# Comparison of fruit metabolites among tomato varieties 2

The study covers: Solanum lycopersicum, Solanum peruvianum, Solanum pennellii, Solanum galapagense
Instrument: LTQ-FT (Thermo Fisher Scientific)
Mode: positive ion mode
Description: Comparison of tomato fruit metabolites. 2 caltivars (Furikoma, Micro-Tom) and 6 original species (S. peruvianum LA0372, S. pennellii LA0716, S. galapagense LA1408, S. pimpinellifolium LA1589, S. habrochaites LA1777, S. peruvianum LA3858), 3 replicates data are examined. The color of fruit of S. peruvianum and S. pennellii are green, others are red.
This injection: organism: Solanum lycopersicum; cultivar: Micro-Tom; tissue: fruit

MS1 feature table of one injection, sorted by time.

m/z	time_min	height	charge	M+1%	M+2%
177.102	13.24	4.5e4	-	-	-
426.161	13.24	3.8e4	-	-	-
218.129	13.24	3.4e4	-	-	-
585.219	13.24	1.5e4	-	-	-
239.212	13.24	6.7e3	-	-	-
298.114	13.27	2.3e4	-	-	-
173.128	13.27	1.2e4	-	-	-
441.223	13.27	1.2e4	-	-	-
501.207	13.27	9.0e3	-	-	-
447.090	13.27	8.2e3	-	-	-
325.113	13.27	6.6e3	-	-	-
810.877	13.30	1.2e4	-	-	-
218.129	13.33	3.2e4	-	-	-
551.351	13.33	8.8e3	-	-	-
370.153	13.35	8.6e3	-	-	-
540.612	13.38	3.8e4	-	-	-
541.281	13.38	1.4e4	-	-	-
542.201	13.38	1.2e4	-	-	-
811.436	13.38	5.4e3	-	-	-
380.042	13.38	4.0e3	-	-	-
198.185	13.41	1.4e4	-	-	-
171.076	13.41	9.4e3	-	-	-
195.088	13.44	1.2e4	-	-	-
1101.662	13.44	7.8e3	-	-	-
551.853	13.44	7.1e3	-	-	-
199.029	13.44	7.0e3	-	-	-
142.097	13.47	2.2e4	-	-	-
382.029	13.47	1.1e4	-	-	-
309.998	13.50	1.1e4	-	-	-
612.208	13.50	7.4e3	-	-	-
800.239	13.53	9.1e3	-	-	-
383.145	13.56	4.8e4	-	-	-
298.114	13.56	2.3e4	-	-	-
325.148	13.58	1.9e4	-	-	-
394.310	13.58	7.3e3	-	-	-
378.046	13.58	6.5e3	-	-	-
493.155	13.61	2.6e4	-	-	-
380.148	13.61	2.0e4	-	-	-
249.206	13.64	3.2e4	-	-	-
631.187	13.64	1.4e4	-	-	-
